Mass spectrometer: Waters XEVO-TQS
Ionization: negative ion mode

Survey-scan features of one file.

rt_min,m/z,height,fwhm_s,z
5.89,282.838,2.5e6,58,-
5.89,282.646,2.2e6,26,-
5.89,478.083,2.2e6,26,-
5.93,211.009,1.2e7,8,-
5.93,210.945,1.1e7,8,-
5.93,211.073,1.0e7,11,-
5.93,210.689,8.4e6,18,-
5.93,211.265,8.0e6,11,-
5.93,210.753,7.7e6,13,-
5.93,211.137,7.4e6,11,-
5.93,211.201,7.0e6,11,-
5.93,210.497,5.2e6,13,-
5.93,211.393,4.0e6,11,-
5.93,210.433,3.4e6,18,-
5.93,211.649,3.1e6,18,-
5.93,211.521,2.5e6,11,-
5.93,450.622,2.3e6,55,-
5.93,173.108,2.2e6,53,-
5.93,211.777,1.6e6,29,-
5.93,233.096,1.5e6,18,-
5.93,254.606,1.4e6,90,-
5.93,154.926,1.4e6,16,-
5.93,88.854,1.1e6,66,-
5.93,256.014,8.7e5,21,-
5.93,59.594,6.6e5,13,-
5.97,210.817,8.5e6,11,-
5.97,210.881,8.1e6,13,-
5.97,210.625,5.6e6,11,-
5.97,95.064,2.7e6,24,-
5.97,232.647,2.6e6,29,-
5.97,120.482,2.2e6,34,-
5.97,477.891,2.0e6,29,-
5.97,478.851,1.3e6,45,-
5.97,498.567,1.0e6,55,-
5.97,399.219,9.5e5,24,-
6.02,282.966,3.3e6,71,-
6.02,233.031,2.3e6,13,-
6.02,172.532,1.7e6,26,-
6.02,136.616,1.6e6,34,-
6.02,232.583,1.5e6,24,-
6.02,154.990,1.3e6,32,-
6.06,478.275,2.7e6,71,-
6.06,173.172,2.1e6,16,-
6.06,173.236,1.7e6,53,-
6.06,217.795,1.5e6,37,-
6.06,136.104,1.2e6,18,-
6.06,233.352,1.0e6,16,-
6.06,255.822,1.0e6,55,-
6.06,154.542,9.6e5,24,-
6.06,59.658,8.9e5,26,-
6.06,135.975,7.7e5,18,-
6.10,165.298,5.6e6,66,-
6.10,121.378,2.2e6,29,-
6.10,450.686,1.7e6,95,-
6.10,451.198,1.2e6,47,-
6.10,172.468,9.3e5,16,-
6.15,121.250,4.5e6,53,-
6.15,150.829,2.7e6,21,-
6.15,172.724,2.3e6,16,-
6.15,172.980,2.2e6,95,-
6.15,166.130,1.9e6,50,-
6.15,179.959,1.7e6,24,-
6.15,217.731,1.2e6,24,-
6.19,187.833,6.7e6,11,-
6.19,187.769,6.6e6,11,-
6.19,187.897,6.5e6,8,-
6.19,187.961,6.1e6,11,-
6.19,187.641,6.0e6,11,-
6.19,61.707,5.5e6,71,-
6.19,188.025,5.2e6,13,-
6.19,188.281,5.1e6,8,-
6.19,187.577,4.8e6,11,-
6.19,115.168,3.8e6,32,-
6.19,114.784,3.6e6,21,-
6.19,114.720,3.4e6,29,-
6.19,187.705,3.2e6,16,-
6.19,255.566,1.8e6,84,-
6.19,194.876,1.7e6,18,-
6.19,118.689,1.2e6,63,-
6.19,156.847,1.1e6,21,-
6.19,284.118,8.8e5,18,-
6.24,188.153,5.5e6,11,-
6.24,115.232,3.1e6,16,-
6.24,136.680,1.2e6,66,-
6.24,154.798,1.2e6,82,-
6.24,118.561,1.0e6,29,-
6.28,62.091,7.7e6,95,-
6.28,180.215,2.0e6,21,-
6.28,165.874,1.6e6,79,-
6.28,133.158,1.5e6,24,-
6.28,340.837,1.2e6,16,-
6.28,166.258,9.5e5,24,-
6.32,282.774,2.8e6,79,-
6.32,151.277,1.9e6,40,-
6.32,265.105,1.5e6,26,-
6.32,341.093,1.5e6,37,-
6.32,118.753,1.4e6,34,-
6.32,136.744,1.4e6,29,-
6.32,451.262,1.3e6,79,-
6.32,201.214,1.2e6,45,-
6.32,157.039,1.2e6,55,-
6.32,89.110,1.1e6,21,-
6.32,127.973,1.1e6,18,-
6.32,127.781,1.0e6,21,-
6.32,154.926,1.0e6,16,-
6.32,97.113,9.7e5,26,-
6.32,154.990,8.1e5,13,-
6.37,61.835,6.4e6,34,-
6.37,62.027,6.3e6,61,-
6.37,61.643,5.9e6,42,-
6.37,450.237,2.9e6,42,-
6.37,449.853,2.3e6,29,-
6.37,450.750,2.1e6,55,-
6.37,120.482,1.8e6,21,-
6.37,478.723,1.5e6,45,-
6.37,450.942,1.5e6,34,-
6.37,451.070,1.4e6,32,-
6.37,498.951,1.1e6,34,-
6.41,61.899,6.1e6,53,-
6.41,61.579,4.9e6,79,-
6.41,187.129,1.9e6,18,-
6.41,118.497,1.7e6,24,-
6.41,119.201,1.4e6,47,-
6.41,147.051,1.3e6,13,-
6.41,134.887,1.3e6,37,-
6.41,253.326,1.3e6,42,-
6.41,117.281,1.3e6,37,-
6.41,195.004,1.3e6,34,-
6.41,498.503,1.2e6,50,-
6.41,194.748,1.0e6,42,-
6.41,194.684,9.5e5,21,-
6.41,256.014,8.3e5,21,-
6.46,478.403,3.0e6,16,-
6.46,478.467,1.7e6,100,-
6.46,451.006,1.7e6,16,-
6.46,150.509,1.6e6,24,-
6.46,449.661,1.3e6,40,-
6.46,201.086,1.2e6,61,-
6.46,136.808,9.4e5,26,-
6.46,256.206,9.3e5,24,-
6.46,255.950,9.3e5,50,-
6.46,451.326,8.6e5,29,-
6.50,283.606,1.9e6,47,-
6.50,88.918,1.6e6,26,-
6.50,232.967,1.6e6,53,-
6.50,119.265,1.3e6,24,-
6.50,123.427,1.2e6,18,-
6.50,127.652,1.1e6,16,-
6.50,135.783,1.0e6,18,-
6.50,451.454,1.0e6,21,-
6.54,255.310,4.1e6,100,-
6.54,62.283,3.4e6,37,-
6.54,283.286,3.2e6,26,-
6.54,449.725,2.0e6,84,-
6.54,196.668,1.4e6,18,-
6.54,477.763,1.4e6,32,-
6.54,499.015,1.4e6,24,-
6.54,125.924,1.4e6,21,-
6.54,477.699,1.4e6,26,-
6.54,478.979,1.3e6,21,-
6.59,200.958,2.0e6,18,-
6.59,398.963,1.7e6,16,-
6.59,136.872,1.3e6,26,-
6.59,135.911,1.3e6,37,-
6.59,451.134,1.2e6,50,-
6.59,124.067,1.1e6,13,-
6.59,125.604,1.0e6,21,-
6.59,232.711,8.0e5,13,-
6.59,140.393,7.5e5,18,-
6.63,62.219,4.2e6,90,-
6.63,173.044,2.7e6,66,-
6.63,478.915,1.6e6,21,-
6.63,264.721,1.4e6,16,-
6.63,136.616,1.2e6,18,-
6.63,60.107,8.8e5,16,-
6.63,477.635,5.7e5,13,-
6.68,119.073,2.9e6,32,-
6.68,282.902,2.7e6,105,-
6.68,172.916,2.4e6,50,-
6.68,146.987,1.5e6,18,-
6.68,123.555,1.3e6,18,-
6.68,128.037,1.3e6,26,-
6.68,479.043,1.2e6,34,-
6.68,59.850,1.1e6,40,-
6.68,136.104,1.0e6,21,-
6.68,146.731,9.1e5,13,-
6.72,172.788,2.1e6,47,-
6.72,172.468,1.4e6,18,-
6.72,398.835,1.0e6,13,-
6.76,172.852,3.8e6,18,-
6.76,155.054,1.7e6,29,-
6.76,76.561,1.6e6,26,-
6.76,451.390,9.2e5,45,-
6.81,256.270,1.4e6,21,-
6.81,194.619,1.1e6,24,-
6.85,94.488,2.4e6,21,-
6.85,264.785,2.2e6,47,-
6.85,197.116,2.2e6,16,-
6.85,197.052,2.1e6,16,-
6.85,170.868,1.9e6,13,-
6.90,130.854,1.0e7,8,-
6.90,230.791,9.3e6,16,-
6.90,230.855,8.6e6,16,-
6.90,231.111,7.5e6,16,-
6.90,384.623,6.8e6,13,-
6.90,230.535,6.7e6,16,-
6.90,214.850,6.6e6,18,-
6.90,116.064,6.4e6,16,-
6.90,131.110,6.4e6,16,-
6.90,130.982,6.2e6,16,-
6.90,115.424,5.9e6,16,-
6.90,214.594,5.5e6,18,-
6.90,384.816,5.4e6,13,-
6.90,130.598,5.2e6,13,-
6.90,130.662,5.0e6,16,-
6.90,384.752,4.9e6,13,-
6.90,131.238,4.7e6,16,-
6.90,95.064,4.5e6,18,-
6.90,384.880,4.3e6,13,-
6.90,95.128,4.2e6,18,-
6.90,384.944,4.2e6,11,-
6.90,114.336,3.8e6,16,-
6.90,94.680,3.7e6,26,-
6.90,384.688,3.7e6,21,-
6.90,269.138,3.7e6,13,-
6.90,130.534,3.5e6,13,-
6.90,94.616,3.3e6,16,-
6.90,308.893,3.2e6,16,-
6.90,309.021,3.1e6,13,-
6.90,253.838,3.1e6,13,-
6.90,308.765,2.7e6,13,-
6.90,176.117,2.3e6,13,-
6.90,293.145,2.2e6,29,-
6.90,176.053,2.2e6,13,-
6.90,271.251,2.0e6,16,-
6.90,194.812,1.5e6,42,-
6.90,77.009,1.3e6,21,-
6.90,196.988,1.3e6,16,-
6.90,193.851,1.1e6,16,-
6.94,252.365,1.1e7,16,-
6.94,115.936,7.1e6,16,-
6.94,115.808,6.3e6,16,-
6.94,116.128,6.1e6,13,-
6.94,192.763,5.7e6,16,-
6.94,94.808,5.0e6,16,-
6.94,95.000,4.0e6,18,-
6.94,308.829,4.0e6,13,-
6.94,268.626,3.9e6,16,-
6.94,308.957,3.9e6,13,-
6.94,94.552,3.7e6,26,-
6.94,385.008,3.3e6,13,-
6.94,94.744,3.1e6,26,-
6.94,308.573,3.0e6,13,-
6.94,384.559,2.8e6,13,-
6.94,253.902,2.8e6,13,-
6.94,390.577,2.7e6,29,-
6.94,308.637,2.6e6,13,-
6.94,269.266,2.4e6,13,-
6.94,309.277,2.4e6,16,-
6.94,132.774,2.3e6,29,-
6.94,196.796,1.9e6,18,-
6.94,390.513,1.8e6,29,-
6.94,176.950,1.6e6,13,-
6.98,457.023,5.9e6,11,-
6.98,456.959,5.8e6,11,-
6.98,456.767,5.5e6,11,-
6.98,456.895,4.9e6,16,-
6.98,457.151,4.9e6,11,-
6.98,94.872,4.4e6,18,-
6.98,456.831,4.2e6,11,-
6.98,457.087,4.1e6,11,-
6.98,214.530,4.0e6,18,-
6.98,456.703,3.9e6,11,-
6.98,456.575,3.8e6,11,-
6.98,268.690,3.5e6,13,-
6.98,456.511,3.3e6,11,-
6.98,268.562,3.2e6,11,-
6.98,253.582,3.1e6,11,-
6.98,253.646,2.8e6,13,-
6.98,95.256,2.4e6,18,-
6.98,265.169,2.1e6,29,-
6.98,196.604,2.1e6,16,-
6.98,265.297,1.9e6,26,-
6.98,264.721,1.7e6,34,-
6.98,133.223,1.7e6,24,-
6.98,268.370,1.7e6,13,-
6.98,368.684,1.7e6,16,-
6.98,124.195,8.0e5,26,-
7.03,70.479,1.2e7,16,-
7.03,174.517,1.1e7,21,-
7.03,230.919,1.0e7,16,-
7.03,71.311,9.9e6,16,-
7.03,174.453,9.7e6,18,-
7.03,230.983,9.5e6,16,-
7.03,175.285,8.4e6,18,-
7.03,130.726,7.8e6,16,-
7.03,192.827,7.7e6,16,-
7.03,231.175,7.6e6,16,-
7.03,193.083,7.4e6,13,-
7.03,131.046,7.2e6,16,-
7.03,192.699,7.2e6,13,-
7.03,230.727,7.0e6,16,-
7.03,174.389,6.9e6,16,-
7.03,193.019,6.9e6,13,-
7.03,192.891,6.8e6,16,-
7.03,230.663,6.7e6,16,-
7.03,230.599,6.4e6,16,-
7.03,116.000,6.3e6,18,-
7.03,115.872,6.2e6,16,-
7.03,130.918,6.1e6,16,-
7.03,116.256,6.1e6,11,-
7.03,215.042,5.8e6,24,-
7.03,214.722,5.8e6,16,-
7.03,192.635,5.7e6,16,-
7.03,116.192,5.5e6,16,-
7.03,214.978,5.1e6,18,-
7.03,115.744,5.1e6,16,-
7.03,175.349,4.9e6,16,-
7.03,218.051,4.5e6,18,-
7.03,192.507,4.4e6,13,-
7.03,94.936,4.4e6,18,-
7.03,309.085,4.3e6,21,-
7.03,214.466,4.2e6,16,-
7.03,70.415,3.9e6,13,-
7.03,253.454,3.7e6,16,-
7.03,268.882,3.5e6,13,-
7.03,308.509,3.5e6,13,-
7.03,217.859,3.4e6,21,-
7.03,95.192,3.4e6,21,-
7.03,268.498,3.4e6,13,-
7.03,270.803,3.3e6,16,-
7.03,193.275,3.2e6,13,-
7.03,217.987,3.2e6,18,-
7.03,270.674,3.2e6,16,-
7.03,116.320,3.2e6,18,-
7.03,253.710,3.2e6,13,-
7.03,271.123,3.2e6,18,-
7.03,218.115,3.1e6,26,-
7.03,254.094,3.0e6,18,-
7.03,271.059,3.0e6,18,-
7.03,269.074,3.0e6,18,-
7.03,217.731,3.0e6,26,-
7.03,268.754,2.9e6,21,-
7.03,176.181,2.9e6,8,-
7.03,175.669,2.8e6,13,-
7.03,308.445,2.7e6,13,-
7.03,210.817,2.6e6,24,-
7.03,175.861,2.6e6,11,-
7.03,309.149,2.6e6,13,-
7.03,130.470,2.6e6,13,-
7.03,265.041,2.1e6,29,-
7.03,264.657,2.1e6,18,-
7.03,210.625,2.0e6,26,-
7.03,95.320,1.9e6,18,-
7.03,368.812,1.5e6,11,-
7.03,292.953,1.5e6,24,-
7.03,131.366,1.4e6,11,-
7.03,368.620,1.4e6,13,-
7.03,175.733,1.3e6,16,-
7.03,76.753,1.1e6,32,-
7.07,270.867,4.9e6,11,-
7.07,270.546,4.8e6,16,-
7.07,115.680,4.7e6,24,-
7.07,270.931,4.4e6,18,-
7.07,268.818,4.0e6,24,-
7.07,270.739,3.7e6,13,-
7.07,270.611,3.4e6,16,-
7.07,270.418,3.0e6,18,-
7.07,264.913,2.3e6,21,-
7.07,265.105,2.1e6,24,-
7.07,390.705,1.9e6,29,-
7.07,215.298,1.9e6,21,-
7.07,264.977,1.8e6,34,-
7.07,264.849,1.8e6,40,-
7.07,308.381,1.6e6,13,-
7.07,170.740,1.2e6,18,-
7.11,255.182,6.7e6,11,-
7.11,255.118,6.2e6,18,-
7.11,254.734,6.0e6,16,-
7.11,254.606,5.6e6,11,-
7.11,254.798,5.5e6,21,-
7.11,254.862,5.5e6,13,-
7.11,254.926,5.4e6,13,-
7.11,254.990,5.3e6,18,-
7.11,255.246,5.1e6,11,-
7.11,255.054,5.1e6,16,-
7.11,254.670,4.7e6,11,-
7.11,272.979,4.4e6,21,-
7.11,254.478,2.6e6,16,-
7.11,132.966,2.0e6,40,-
7.11,195.068,1.0e6,18,-
7.16,118.817,5.1e6,16,-
7.16,99.354,4.0e6,16,-
7.16,258.191,3.0e6,13,-
7.16,258.127,2.3e6,13,-
7.16,273.235,1.7e6,16,-
7.16,73.552,1.5e6,13,-
7.16,118.433,1.4e6,16,-
7.16,74.256,1.3e6,13,-
7.20,119.265,3.4e6,21,-
